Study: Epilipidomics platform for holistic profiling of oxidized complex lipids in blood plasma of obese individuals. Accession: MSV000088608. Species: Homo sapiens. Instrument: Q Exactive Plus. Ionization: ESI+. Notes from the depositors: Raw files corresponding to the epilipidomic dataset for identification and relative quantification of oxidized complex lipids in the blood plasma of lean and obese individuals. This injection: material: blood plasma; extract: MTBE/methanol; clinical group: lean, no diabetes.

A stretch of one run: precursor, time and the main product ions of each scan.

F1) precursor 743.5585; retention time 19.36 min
184.073 100
86.097 29
125.000 18
185.077 13
60.082 6
87.100 4
71.074 2
104.107 2

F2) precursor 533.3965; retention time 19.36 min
71.415 100
97.706 22
88.613 8
457.928 7
51.393 7
166.010 6
51.518 6
70.344 6
79.628 6
111.480 6

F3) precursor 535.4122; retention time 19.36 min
167.068 100
166.170 46
356.383 42
487.477 41
525.626 40
138.178 40
61.933 39
109.101 39

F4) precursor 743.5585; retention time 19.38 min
184.073 100
86.097 30
125.000 19
185.077 13
60.082 6
87.100 3
71.074 2
104.107 2

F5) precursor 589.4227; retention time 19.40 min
221.078 100
553.489 33
78.916 32
212.021 29
68.944 29
102.922 28
302.678 28

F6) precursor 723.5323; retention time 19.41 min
60.056 100
495.264 15
57.071 11
60.082 10
227.200 9
327.078 9
439.201 8
383.142 7
255.232 5
227.924 4
283.262 4
551.319 4
133.086 3
87.045 3
363.953 3
264.925 3
122.936 3
89.060 3
71.086 3

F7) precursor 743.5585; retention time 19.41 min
184.073 100
86.097 28
125.000 18
185.077 14
60.082 6
87.100 3
71.074 2
104.107 2

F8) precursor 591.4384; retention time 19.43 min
95.086 100
441.341 92
89.060 86
54.960 79
299.040 79

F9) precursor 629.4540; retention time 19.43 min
81.026 100
228.978 92
89.060 89
115.012 87
255.249 85

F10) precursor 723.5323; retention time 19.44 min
60.056 100
227.200 12
495.266 12
57.071 12
89.060 10
383.141 7
227.940 7
255.231 7
327.077 6
60.082 6
551.330 6
439.206 6
283.265 5
449.463 4
67.056 4
52.042 4
180.936 4
284.027 4
102.939 4

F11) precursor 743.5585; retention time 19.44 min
184.073 100
86.097 28
125.000 17
185.077 13
60.082 7
87.100 3
71.074 2

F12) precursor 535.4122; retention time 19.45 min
167.068 100
257.058 27
312.320 27
121.101 25

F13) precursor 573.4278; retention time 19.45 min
71.086 100
85.102 97
57.071 89
251.263 73
74.882 67
67.055 64
220.188 55
52.015 50

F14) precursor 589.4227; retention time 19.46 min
221.078 100
302.114 54
504.327 53
547.792 52
114.034 49

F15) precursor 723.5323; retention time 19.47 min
60.056 100
57.071 18
227.200 14
495.265 14
89.061 12
439.202 11
383.139 11
255.232 8
227.923 8
60.082 8
311.294 7
549.982 6
61.972 5
260.800 5

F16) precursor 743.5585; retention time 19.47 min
184.073 100
86.097 27
125.000 17
185.077 13
60.082 6
87.100 4
71.074 2

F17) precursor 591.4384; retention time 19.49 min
95.086 100
71.086 89
79.917 46
57.071 45
89.060 44

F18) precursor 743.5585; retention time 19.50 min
184.073 100
86.097 26
125.000 17
185.077 13
60.082 5
87.100 3
104.107 2

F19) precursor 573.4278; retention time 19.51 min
71.357 100
97.704 15
97.710 11
164.921 7
89.060 6
180.278 6
55.281 6
88.986 5
121.794 5
62.413 5
148.707 5

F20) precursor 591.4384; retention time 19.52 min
69.071 100
57.071 84
81.070 77
55.055 55
71.086 51
85.102 50
95.086 49
83.086 48

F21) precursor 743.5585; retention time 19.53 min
184.073 100
86.097 25
125.000 17
185.077 14
60.082 6
87.100 2

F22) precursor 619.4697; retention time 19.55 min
138.033 100
393.370 91
332.993 91
71.963 88
122.044 87
118.134 84

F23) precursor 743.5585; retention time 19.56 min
184.073 100
86.097 27
125.000 17
185.077 12
60.082 7
87.100 4
227.932 2

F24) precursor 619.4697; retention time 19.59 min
535.759 100
54.927 77
331.949 77
464.834 76
177.165 73

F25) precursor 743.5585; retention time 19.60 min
184.073 100
86.097 28
125.000 18
185.077 13
60.082 6
87.100 3
104.107 2
67.055 2

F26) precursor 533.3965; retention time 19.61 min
55.019 100
143.016 65
89.006 49
115.021 28
263.163 25
144.020 16
57.071 12
56.022 12
73.029 11
116.025 6
90.010 4
235.169 4
105.001 4
71.086 3
161.027 3
307.821 3
222.031 3
272.957 3
433.155 3
272.062 3
172.142 3
64.047 2

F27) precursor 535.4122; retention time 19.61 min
55.019 100
395.053 66
278.173 56
377.912 55
197.218 53

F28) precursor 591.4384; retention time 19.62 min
95.086 100
57.071 96
69.071 63
81.071 62
85.102 53
67.055 49
71.086 48
83.087 45
290.980 45
373.926 35
329.742 34
98.083 32
109.102 31
52.008 30
134.920 29

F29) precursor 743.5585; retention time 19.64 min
184.073 100
86.097 26
125.000 14
185.077 8
60.082 6
87.100 3
227.738 2
98.985 2
69.071 2
184.098 2
104.107 2

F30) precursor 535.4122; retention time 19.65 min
55.019 100
145.012 47
91.002 44
377.785 27
410.863 26
73.029 26

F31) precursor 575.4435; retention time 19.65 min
71.339 100
97.708 19
97.702 12
100.149 7
60.056 7
107.073 6
50.412 6
69.745 6
58.399 6
83.086 6
127.551 6
54.518 5

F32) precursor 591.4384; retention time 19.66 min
69.071 100
95.086 90
57.071 87
71.086 75
81.071 67
109.102 60
562.916 57
123.944 54
586.625 51
67.055 47

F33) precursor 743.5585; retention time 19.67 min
184.073 100
86.097 27
125.000 16
185.077 14
60.082 4
87.100 4
227.780 4
104.108 3
603.775 3
357.203 2
125.974 2
118.114 2
93.926 2
259.043 2
220.006 2

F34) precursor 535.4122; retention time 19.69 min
55.019 100
71.086 35
461.998 33
110.074 31
267.052 30
80.102 28
54.050 26

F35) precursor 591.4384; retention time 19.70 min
95.086 100
57.071 72
109.101 67
69.070 55
89.060 48

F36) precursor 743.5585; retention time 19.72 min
184.073 100
86.097 28
125.000 15
185.076 12
227.990 6
60.082 6
67.055 4
424.052 3
597.628 3
237.794 3
85.936 3

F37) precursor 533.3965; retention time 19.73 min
55.019 100
263.164 88
143.016 73
89.006 44
115.021 32
57.071 21
281.174 15
144.019 15
56.022 13
73.029 11
90.009 6
161.096 6
288.776 5
98.856 5
440.497 5
359.008 5

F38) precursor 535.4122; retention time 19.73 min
55.019 100
57.071 94
264.165 83
367.676 75
281.900 67
130.962 65

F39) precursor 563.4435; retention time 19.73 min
57.071 100
71.086 65
209.118 65
518.475 64
69.071 59
67.055 54
109.102 52
320.856 49
208.777 49
85.022 42

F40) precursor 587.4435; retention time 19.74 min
551.495 100
470.509 96
54.076 95
268.883 91
95.086 72
